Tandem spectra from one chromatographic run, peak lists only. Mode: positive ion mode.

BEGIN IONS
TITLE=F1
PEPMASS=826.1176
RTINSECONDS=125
188.0702 36
189.0693 2
205.0974 9
206.1041 3
248.1023 2
527.4603 2
540.0036 2
622.0294 100
623.0332 12
624.0429 2
END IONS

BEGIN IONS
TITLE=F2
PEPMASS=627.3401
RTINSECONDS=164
86.0971 46
116.0717 33
136.0729 46
213.1572 85
217.1348 41
245.1310 60
270.1215 44
376.2277 50
512.2841 48
624.0311 100
END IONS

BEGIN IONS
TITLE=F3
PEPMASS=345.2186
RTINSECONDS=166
86.0975 17
110.0679 19
113.0526 21
116.0694 79
117.0733 17
183.1556 23
223.1583 33
233.1374 24
234.1243 33
251.1497 100
END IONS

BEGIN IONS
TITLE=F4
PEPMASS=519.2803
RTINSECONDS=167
84.0816 17
116.0700 100
129.1097 20
136.0761 99
160.0946 16
183.0739 17
183.1462 19
197.1265 16
280.1764 19
292.1271 39
END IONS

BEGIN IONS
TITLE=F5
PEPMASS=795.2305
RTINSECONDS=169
84.0446 7
86.0969 16
146.0286 8
185.1672 8
372.2269 9
373.2257 8
493.1489 14
633.1815 11
646.1655 8
795.2317 100
END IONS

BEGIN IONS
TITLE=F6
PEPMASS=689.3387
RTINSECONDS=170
86.0981 41
101.0709 54
213.1216 100
215.1388 53
284.1257 41
357.1760 91
397.2093 51
438.2376 31
456.2516 64
496.2807 34
END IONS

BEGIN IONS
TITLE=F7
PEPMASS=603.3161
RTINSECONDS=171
136.0810 28
159.0958 17
171.1169 18
200.1439 18
216.0962 22
227.1554 30
272.0947 22
272.1769 100
301.1793 18
363.2000 18
END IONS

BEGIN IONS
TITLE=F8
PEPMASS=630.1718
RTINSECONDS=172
153.0202 20
177.0547 15
303.0860 100
304.0892 18
325.0695 20
331.1010 29
476.1168 37
483.1030 9
521.0945 8
627.3491 11
END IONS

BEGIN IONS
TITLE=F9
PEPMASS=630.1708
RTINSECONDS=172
129.0535 7
179.0318 7
303.0858 100
304.0899 14
331.1016 37
476.1140 34
477.1248 8
483.1135 12
503.0940 7
627.3619 7
END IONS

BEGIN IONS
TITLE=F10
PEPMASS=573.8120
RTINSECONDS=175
110.0723 40
116.0708 100
183.1520 10
187.1083 63
188.1092 10
215.1041 12
226.0830 10
244.0920 9
476.2355 11
494.2267 19
END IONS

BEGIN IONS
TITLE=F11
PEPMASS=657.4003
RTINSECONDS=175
171.1477 13
189.0941 7
199.1445 30
263.1387 88
296.1961 14
326.1752 9
360.1921 100
361.1967 42
362.2071 9
622.0229 11
END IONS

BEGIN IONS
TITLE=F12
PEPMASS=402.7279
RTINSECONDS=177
86.0970 28
110.0723 82
116.0714 81
120.0812 27
152.0566 19
227.1364 21
348.1709 21
353.6722 17
366.1754 100
367.1760 17
END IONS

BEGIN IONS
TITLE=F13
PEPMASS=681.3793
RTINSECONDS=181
86.0951 12
116.0697 19
187.1447 19
213.1231 100
215.1398 24
330.1822 10
371.1977 12
623.3401 11
638.3613 13
681.3715 18
END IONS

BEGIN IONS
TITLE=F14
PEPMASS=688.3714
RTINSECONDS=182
169.1341 86
213.1255 28
338.1346 100
367.2220 19
385.2328 20
409.2079 54
437.2007 57
550.2901 27
568.3341 23
685.3950 20
END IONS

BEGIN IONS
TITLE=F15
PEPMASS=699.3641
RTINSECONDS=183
100.0778 4
169.1312 5
409.2095 7
445.0650 4
484.5422 6
579.3143 4
650.8391 5
651.3375 6
697.8408 4
699.3599 100
END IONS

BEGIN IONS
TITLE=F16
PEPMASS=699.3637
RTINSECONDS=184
116.0716 6
197.1303 3
308.1920 3
338.1336 4
437.2046 4
579.8228 3
650.8366 5
651.3351 7
651.8411 3
699.3620 100
END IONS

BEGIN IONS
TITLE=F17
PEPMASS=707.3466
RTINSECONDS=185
245.1211 9
363.1226 9
446.2644 8
532.2488 11
641.8176 9
644.0098 14
658.8214 26
666.3722 10
703.3441 9
707.3389 100
END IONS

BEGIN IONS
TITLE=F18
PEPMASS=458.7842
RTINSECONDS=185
110.0731 30
183.1522 13
229.1554 64
251.1499 29
258.1429 15
272.1280 16
330.1466 13
347.1869 28
365.1929 100
366.1942 13
END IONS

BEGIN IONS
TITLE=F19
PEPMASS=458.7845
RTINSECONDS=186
110.0712 72
200.1394 13
229.1559 97
230.1584 27
251.1527 20
347.1819 23
348.1734 15
365.1939 100
366.1973 13
392.2279 12
END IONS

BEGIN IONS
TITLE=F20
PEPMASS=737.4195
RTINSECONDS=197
187.1426 13
211.1463 28
215.1384 13
229.1541 100
341.6913 14
342.2457 13
485.7411 15
532.3083 12
607.3270 16
737.4274 15
END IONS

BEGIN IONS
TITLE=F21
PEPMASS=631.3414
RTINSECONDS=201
187.1045 18
215.1052 13
229.1547 100
230.1609 10
366.1761 11
370.9265 8
459.2235 7
461.2929 10
479.2610 8
517.1848 7
END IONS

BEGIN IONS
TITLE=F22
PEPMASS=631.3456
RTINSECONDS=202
183.1498 7
187.1083 28
229.1542 100
230.1580 11
231.1624 5
251.1524 5
439.2885 4
459.1721 5
515.0519 5
608.3063 7
END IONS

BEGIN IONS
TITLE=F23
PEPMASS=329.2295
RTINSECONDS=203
145.9533 13
165.0617 10
169.0999 11
222.8701 10
240.0216 10
245.0820 15
271.0334 13
285.1095 10
323.8682 10
329.2295 100
END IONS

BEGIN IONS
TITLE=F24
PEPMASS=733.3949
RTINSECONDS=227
228.9641 10
229.1579 11
326.9048 10
337.2368 12
355.2638 21
499.3052 100
500.3129 26
501.3330 10
517.3156 16
518.3269 11
END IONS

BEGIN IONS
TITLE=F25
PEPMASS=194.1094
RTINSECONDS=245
84.9587 13
91.0547 12
95.0506 7
100.0247 9
102.9266 7
107.0489 50
112.9211 7
135.0445 100
136.0471 18
172.9539 7
END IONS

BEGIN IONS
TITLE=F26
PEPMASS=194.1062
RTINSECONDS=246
79.0533 18
81.0731 11
91.0548 18
104.9762 10
107.0479 75
108.0545 11
121.0287 11
135.0438 100
136.0492 22
190.9550 13
END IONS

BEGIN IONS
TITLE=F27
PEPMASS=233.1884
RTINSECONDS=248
84.9576 16
95.0883 11
99.0807 12
105.0677 16
117.0691 14
118.9163 15
132.9054 13
175.0647 12
217.1604 51
233.1910 100
END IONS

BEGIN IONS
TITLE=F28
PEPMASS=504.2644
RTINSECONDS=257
129.1018 6
200.0198 4
280.0739 6
441.0417 4
443.0188 5
450.2444 6
486.1503 4
486.2590 14
487.2605 7
504.2671 100
END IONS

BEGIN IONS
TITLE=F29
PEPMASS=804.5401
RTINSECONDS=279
290.0864 12
315.1917 13
357.0102 13
413.1559 14
448.8021 16
525.6479 14
548.5568 12
611.3419 13
622.1525 14
804.5358 100
END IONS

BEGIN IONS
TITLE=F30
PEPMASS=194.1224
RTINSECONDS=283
107.0503 29
130.9717 8
131.9234 7
135.0441 100
149.0473 7
152.9067 7
169.1317 7
170.9144 10
185.8843 6
194.1230 7
END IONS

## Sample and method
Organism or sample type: Bacteroides salyersiae
Mass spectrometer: maXis
Preparation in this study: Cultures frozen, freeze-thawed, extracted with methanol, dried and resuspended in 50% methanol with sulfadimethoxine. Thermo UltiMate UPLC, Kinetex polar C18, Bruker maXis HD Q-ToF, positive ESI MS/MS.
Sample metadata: time: 72 h anaerobic incubation; material: bacterial culture; extract: methanol; medium: fecal culture medium with bile salts; strain: Bacteroides salyersiae CL02T12C01; method: polar C18 reverse phase, positive ESI, maXis Q-ToF
Dataset: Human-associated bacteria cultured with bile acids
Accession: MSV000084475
